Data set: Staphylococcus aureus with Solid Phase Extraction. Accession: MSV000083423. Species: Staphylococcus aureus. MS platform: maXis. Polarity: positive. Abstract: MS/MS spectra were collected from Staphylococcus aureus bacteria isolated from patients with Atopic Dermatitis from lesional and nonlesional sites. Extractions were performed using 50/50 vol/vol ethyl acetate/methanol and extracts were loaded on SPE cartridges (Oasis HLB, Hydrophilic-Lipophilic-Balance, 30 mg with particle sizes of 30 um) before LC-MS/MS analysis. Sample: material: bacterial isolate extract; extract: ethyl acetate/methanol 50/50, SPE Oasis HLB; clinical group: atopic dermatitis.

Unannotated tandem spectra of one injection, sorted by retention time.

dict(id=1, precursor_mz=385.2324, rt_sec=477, data=[
    (95.0891,14),
    (179.1484,10),
    (207.1010,11),
    (338.3443,15),
    (339.3439,15),
    (340.2346,14),
    (383.0999,10),
    (383.2041,15),
    (383.2689,9),
    (383.3388,8),
    (385.2339,100)
])

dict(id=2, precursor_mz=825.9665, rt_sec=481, data=[
    (233.1369,19),
    (245.8941,35),
    (247.8998,15),
    (257.9298,21),
    (263.8940,31),
    (273.1352,17),
    (335.9043,21),
    (337.9507,26),
    (471.3323,14),
    (552.5354,17),
    (581.9208,34),
    (613.4494,15),
    (691.3486,15),
    (693.9987,14),
    (711.1954,20),
    (712.9546,19),
    (768.5051,19),
    (769.4476,23),
    (775.1491,15),
    (782.9915,18),
    (823.5406,24),
    (825.9630,100)
])

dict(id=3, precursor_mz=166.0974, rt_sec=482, data=[
    (124.0866,100),
    (125.0893,43)
])

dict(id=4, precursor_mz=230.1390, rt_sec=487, data=[
    (184.8656,8),
    (184.8866,15),
    (230.1409,100)
])

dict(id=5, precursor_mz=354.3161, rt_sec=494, data=[
    (75.0310,20),
    (113.0818,17),
    (209.0755,15),
    (211.0737,12),
    (216.9090,27),
    (230.1401,24),
    (253.2938,18),
    (313.2662,18),
    (331.3006,60),
    (332.3180,9),
    (354.3111,100)
])

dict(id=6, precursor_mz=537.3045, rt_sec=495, data=[
    (96.0899,4),
    (235.1299,5),
    (237.1076,2),
    (242.9276,3),
    (282.2709,8),
    (320.8737,3),
    (361.7963,6),
    (371.1803,4),
    (442.0636,2),
    (462.9309,3),
    (493.7415,3),
    (517.3117,3),
    (521.5535,4),
    (534.3717,5),
    (534.4405,3),
    (537.3083,100)
])

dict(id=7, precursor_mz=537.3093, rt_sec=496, data=[
    (88.1084,3),
    (163.9090,10),
    (264.8409,9),
    (282.2787,23),
    (283.2671,12),
    (301.3141,14),
    (360.0701,7),
    (371.1716,14),
    (477.0309,8),
    (477.0552,11),
    (495.0371,6),
    (503.4966,7),
    (517.3170,6),
    (537.3102,100)
])

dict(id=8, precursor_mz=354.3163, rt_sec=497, data=[
    (96.9052,21),
    (97.0986,9),
    (102.0087,17),
    (113.0215,22),
    (131.0879,19),
    (141.1012,12),
    (147.0819,24),
    (185.9011,15),
    (200.9830,22),
    (230.1283,19),
    (275.2393,14),
    (313.2883,47),
    (331.3014,67),
    (332.2549,18),
    (333.7193,5),
    (349.3173,16),
    (354.3182,100)
])

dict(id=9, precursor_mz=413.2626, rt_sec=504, data=[
    (119.0802,12),
    (211.9597,10),
    (242.8405,9),
    (253.1062,14),
    (310.2606,9),
    (327.1717,6),
    (355.2798,9),
    (411.1360,6),
    (411.2393,9),
    (413.2642,100)
])

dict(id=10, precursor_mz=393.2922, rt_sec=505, data=[
    (131.0686,16),
    (149.0240,100),
    (151.0273,19),
    (167.0227,19),
    (235.8988,15),
    (282.1661,4),
    (294.1904,15),
    (337.1306,12),
    (358.7664,19),
    (375.3177,16)
])

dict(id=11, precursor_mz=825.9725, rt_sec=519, data=[
    (167.9124,15),
    (228.1804,15),
    (228.9217,19),
    (233.1802,15),
    (261.9242,16),
    (263.8965,18),
    (264.8843,18),
    (267.0242,27),
    (275.8989,21),
    (299.2479,16),
    (299.9288,15),
    (325.1743,20),
    (429.2186,16),
    (452.7163,30),
    (487.6732,23),
    (581.9200,16),
    (594.5479,15),
    (673.9339,16),
    (685.9954,15),
    (767.5021,26),
    (822.0129,15),
    (825.9741,100)
])

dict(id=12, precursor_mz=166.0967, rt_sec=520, data=[
    (93.0716,14),
    (124.0880,43),
    (166.1001,100)
])

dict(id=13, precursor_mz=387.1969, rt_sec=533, data=[
    (90.9770,44),
    (247.0795,19),
    (263.7106,13),
    (266.0735,16),
    (341.2077,16),
    (341.3058,10),
    (342.3913,5),
    (343.1918,15),
    (371.0348,15),
    (385.2063,16),
    (385.2549,16),
    (385.2907,21),
    (387.1985,100)
])

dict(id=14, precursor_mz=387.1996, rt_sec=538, data=[
    (159.1073,40),
    (260.9285,15),
    (317.9358,23),
    (342.1825,21),
    (344.1003,18),
    (344.2198,100),
    (345.2198,14),
    (371.2348,32),
    (385.1896,20),
    (385.2607,45),
    (385.3494,7)
])

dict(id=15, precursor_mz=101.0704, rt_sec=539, data=[
    (100.0778,29),
    (101.0512,20),
    (101.0726,100)
])

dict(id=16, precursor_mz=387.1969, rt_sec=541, data=[
    (183.0695,97),
    (200.0904,41),
    (215.0589,100),
    (218.0781,84),
    (255.1277,94),
    (302.8280,65),
    (313.1665,100),
    (341.1977,66),
    (385.1918,79),
    (385.2563,60),
    (385.4335,29)
])

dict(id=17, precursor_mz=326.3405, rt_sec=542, data=[
    (111.1211,11),
    (125.0269,21),
    (282.2657,9),
    (285.2838,10),
    (308.2939,11),
    (326.3361,100)
])

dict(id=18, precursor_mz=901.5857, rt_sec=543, data=[
    (191.0674,5),
    (195.0050,6),
    (207.2239,3),
    (243.0863,3),
    (310.9459,3),
    (313.2694,6),
    (350.0974,5),
    (367.1194,3),
    (405.1409,5),
    (484.3018,3),
    (556.5022,4),
    (563.9377,4),
    (632.3315,5),
    (645.3505,16),
    (646.3531,8),
    (659.3646,8),
    (660.3478,3),
    (660.3906,4),
    (708.1442,3),
    (734.5415,3),
    (879.0684,5),
    (901.5864,100)
])

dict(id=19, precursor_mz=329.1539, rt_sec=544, data=[
    (140.1459,9),
    (158.9628,7),
    (255.1160,13),
    (259.1013,21),
    (283.1575,7),
    (284.8121,15),
    (327.1816,13),
    (327.2369,19),
    (329.1581,100)
])

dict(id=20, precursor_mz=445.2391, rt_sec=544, data=[
    (96.9206,13),
    (107.9653,22),
    (179.1774,17),
    (179.9751,15),
    (238.1096,17),
    (288.8299,11),
    (389.1869,6),
    (399.2513,13),
    (443.2526,13),
    (443.2912,8),
    (443.3442,9),
    (445.2370,100)
])

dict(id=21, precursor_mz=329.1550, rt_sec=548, data=[
    (162.9796,100),
    (180.9155,56),
    (246.0468,73),
    (263.8943,95),
    (270.2816,63),
    (271.2491,88),
    (286.2924,81),
    (327.1384,30)
])

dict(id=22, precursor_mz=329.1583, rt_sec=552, data=[
    (95.0450,24),
    (160.0053,20),
    (162.9074,19),
    (177.0706,24),
    (179.0521,22),
    (183.0620,13),
    (283.1537,5),
    (284.8102,14),
    (329.1585,100)
])

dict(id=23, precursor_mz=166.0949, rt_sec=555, data=[
    (125.0728,8),
    (125.0887,11),
    (166.0968,100)
])

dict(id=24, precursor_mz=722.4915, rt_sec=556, data=[
    (167.1120,6),
    (212.9830,7),
    (251.0447,8),
    (327.0759,21),
    (328.0734,8),
    (383.1395,18),
    (439.2044,19),
    (440.2157,7),
    (495.2620,29),
    (496.2627,22),
    (551.2424,7),
    (551.3277,28),
    (551.5073,22),
    (552.2798,6),
    (552.3196,13),
    (607.3939,34),
    (608.3893,11),
    (663.4533,100),
    (664.4529,55),
    (665.4488,9),
    (685.3585,7),
    (685.4352,37)
])

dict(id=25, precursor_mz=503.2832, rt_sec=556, data=[
    (228.2055,4),
    (237.0087,12),
    (278.1421,8),
    (291.2045,20),
    (351.2049,22),
    (469.1652,14),
    (488.4123,15),
    (500.2553,7),
    (503.2823,100)
])

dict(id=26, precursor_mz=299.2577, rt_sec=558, data=[
    (95.0842,92),
    (123.1039,100),
    (211.1048,45),
    (212.9973,65),
    (257.2494,65),
    (297.2957,27)
])

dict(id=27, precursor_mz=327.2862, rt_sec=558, data=[
    (126.1341,14),
    (137.1345,11),
    (199.1192,5),
    (227.2465,8),
    (238.1170,14),
    (266.2280,13),
    (270.2470,13),
    (271.2545,9),
    (283.1384,8),
    (325.1550,11),
    (327.2841,100)
])

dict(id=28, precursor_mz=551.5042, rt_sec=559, data=[
    (89.0616,8),
    (97.1053,8),
    (137.1373,5),
    (151.1462,4),
    (165.1609,6),
    (312.3087,5),
    (337.1115,7),
    (549.3390,6),
    (551.5024,100)
])

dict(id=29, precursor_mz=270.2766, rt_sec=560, data=[
    (155.1138,4),
    (270.2784,100)
])

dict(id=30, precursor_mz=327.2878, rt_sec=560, data=[
    (233.2106,10),
    (268.2285,9),
    (270.2858,10),
    (325.2696,9),
    (327.2874,100)
])

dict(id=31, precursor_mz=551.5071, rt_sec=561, data=[
    (111.1174,11),
    (123.1116,12),
    (179.1794,13),
    (202.0760,13),
    (296.2967,10),
    (310.3217,9),
    (337.1476,16),
    (494.0082,7),
    (509.8756,10),
    (551.5032,100)
])

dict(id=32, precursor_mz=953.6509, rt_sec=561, data=[
    (127.0381,8),
    (213.0044,8),
    (223.0923,9),
    (264.3180,9),
    (299.2576,87),
    (300.2555,47),
    (301.2603,8),
    (327.2894,100),
    (328.2976,32),
    (329.2970,12),
    (409.4011,12),
    (463.2179,7),
    (551.5035,65),
    (552.5093,26),
    (553.5031,14),
    (555.6818,8),
    (569.5104,32),
    (570.5104,9),
    (703.4758,7),
    (873.6302,9),
    (934.3480,7),
    (950.4506,7)
])

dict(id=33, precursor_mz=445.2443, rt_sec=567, data=[
    (159.1414,20),
    (184.8827,24),
    (279.0513,11),
    (296.1175,13),
    (361.1021,14),
    (399.2309,15),
    (400.2382,11),
    (443.2845,20),
    (443.3119,9),
    (443.3575,10),
    (445.2393,100)
])

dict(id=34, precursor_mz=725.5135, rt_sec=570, data=[
    (239.1057,13),
    (273.7159,13),
    (354.2143,10),
    (462.2855,10),
    (483.2847,19),
    (495.4595,12),
    (537.4948,18),
    (550.4980,12),
    (551.4435,14),
    (551.4877,24),
    (551.5185,21),
    (551.5556,14),
    (552.3374,16),
    (552.5036,18),
    (553.4856,16),
    (608.3986,11),
    (663.4540,20),
    (664.4585,26),
    (665.4674,13),
    (685.4225,43),
    (686.4633,17),
    (725.5180,100)
])

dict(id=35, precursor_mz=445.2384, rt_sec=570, data=[
    (85.0999,22),
    (107.9543,12),
    (111.0420,24),
    (137.0933,18),
    (176.1161,10),
    (247.9252,14),
    (357.1845,7),
    (386.8842,13),
    (443.3048,16),
    (445.2393,100)
])

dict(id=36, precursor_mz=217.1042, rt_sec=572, data=[
    (146.1501,8),
    (146.1849,7),
    (151.9502,21),
    (154.9858,8),
    (159.9727,17),
    (192.9494,26),
    (195.9605,20),
    (200.0759,16),
    (217.1031,100)
])

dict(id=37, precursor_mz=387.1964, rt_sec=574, data=[
    (190.8979,16),
    (241.0147,14),
    (301.1090,11),
    (327.9013,21),
    (341.1905,18),
    (343.2136,12),
    (367.1964,17),
    (385.1908,9),
    (385.2646,18),
    (385.2922,18),
    (387.1948,100)
])

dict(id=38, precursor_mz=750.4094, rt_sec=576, data=[
    (473.1484,5),
    (693.3542,14),
    (695.3501,9),
    (709.3795,100),
    (710.1812,4),
    (710.3876,40),
    (711.2720,4),
    (711.3831,34),
    (712.3755,24),
    (750.4028,6)
])

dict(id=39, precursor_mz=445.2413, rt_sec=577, data=[
    (107.9660,33),
    (157.0795,22),
    (279.0030,9),
    (293.1053,16),
    (295.1819,8),
    (354.0165,7),
    (357.1859,11),
    (360.0192,19),
    (361.0251,11),
    (372.3322,18),
    (399.2333,19),
    (443.3307,21),
    (445.2375,100)
])

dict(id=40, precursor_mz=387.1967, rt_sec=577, data=[
    (109.0619,12),
    (180.8795,8),
    (197.0782,13),
    (215.1173,9),
    (236.9878,13),
    (260.1218,10),
    (331.1453,16),
    (341.1949,22),
    (385.2290,18),
    (385.2715,16),
    (387.1958,100)
])

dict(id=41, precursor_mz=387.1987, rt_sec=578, data=[
    (121.0588,21),
    (207.1215,11),
    (233.1131,10),
    (283.1536,13),
    (293.1413,19),
    (295.8148,15),
    (316.0514,14),
    (341.1861,5),
    (343.3885,5),
    (352.7859,10),
    (355.0673,15),
    (363.8156,15),
    (385.2516,46),
    (387.1994,100)
])

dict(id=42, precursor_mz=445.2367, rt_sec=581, data=[
    (107.9675,19),
    (161.0228,12),
    (279.1490,8),
    (413.2108,10),
    (443.2989,9),
    (445.2401,100)
])

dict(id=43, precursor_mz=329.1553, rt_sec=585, data=[
    (162.8993,4),
    (180.9259,17),
    (216.1200,14),
    (253.0211,17),
    (255.8515,12),
    (270.2776,17),
    (282.9013,18),
    (283.1474,5),
    (292.2011,5),
    (327.1039,21),
    (329.1588,100)
])

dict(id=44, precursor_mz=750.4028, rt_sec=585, data=[
    (387.2044,8),
    (579.5400,4),
    (693.3607,9),
    (694.3466,7),
    (695.3455,5),
    (709.3760,100),
    (710.3807,30),
    (711.3766,42),
    (712.3732,9)
])

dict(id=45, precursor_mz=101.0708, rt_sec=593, data=[
    (100.1104,12),
    (101.0706,100),
    (101.5373,4)
])

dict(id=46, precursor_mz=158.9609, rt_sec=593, data=[
    (90.9771,100),
    (135.9753,12)
])

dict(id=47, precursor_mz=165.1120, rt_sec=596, data=[
    (107.0634,21),
    (122.9650,14),
    (124.0921,15),
    (148.0840,26),
    (165.1099,100)
])

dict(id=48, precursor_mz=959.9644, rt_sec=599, data=[
    (292.8735,4),
    (336.1314,2),
    (357.9191,4),
    (424.8719,3),
    (475.1817,3),
    (545.0798,3),
    (610.0965,3),
    (640.5620,1),
    (656.9478,1),
    (669.6080,1),
    (678.7563,4),
    (683.0978,5),
    (712.2073,2),
    (725.5513,4),
    (848.3925,7),
    (858.8641,3),
    (953.5302,1),
    (953.5795,3),
    (957.8950,2),
    (957.9769,6),
    (959.9577,100)
])

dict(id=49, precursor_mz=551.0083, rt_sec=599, data=[
    (97.9500,29),
    (115.9570,100),
    (241.8689,25),
    (247.9363,27),
    (248.9194,33),
    (256.9640,40),
    (281.9605,26),
    (303.2928,35),
    (314.7448,28),
    (320.9160,29),
    (330.9621,28),
    (355.1378,25),
    (433.9355,49),
    (488.1640,30),
    (489.9164,25),
    (490.8366,25),
    (498.7552,30),
    (503.9278,26),
    (518.1557,26),
    (526.9838,60),
    (527.4889,26),
    (527.9818,26)
])

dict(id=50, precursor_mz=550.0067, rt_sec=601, data=[
    (95.0102,17),
    (115.9589,100),
    (166.0264,18),
    (175.9870,18),
    (184.9611,17),
    (229.9223,34),
    (247.9323,20),
    (250.9173,16),
    (277.9512,19),
    (299.9295,26),
    (319.9415,17),
    (321.9248,16),
    (322.9403,16),
    (341.9332,30),
    (411.8999,15),
    (411.9392,17),
    (431.9511,22),
    (433.9276,20),
    (509.4845,22),
    (526.9799,25),
    (527.5000,22),
    (533.5067,16)
])
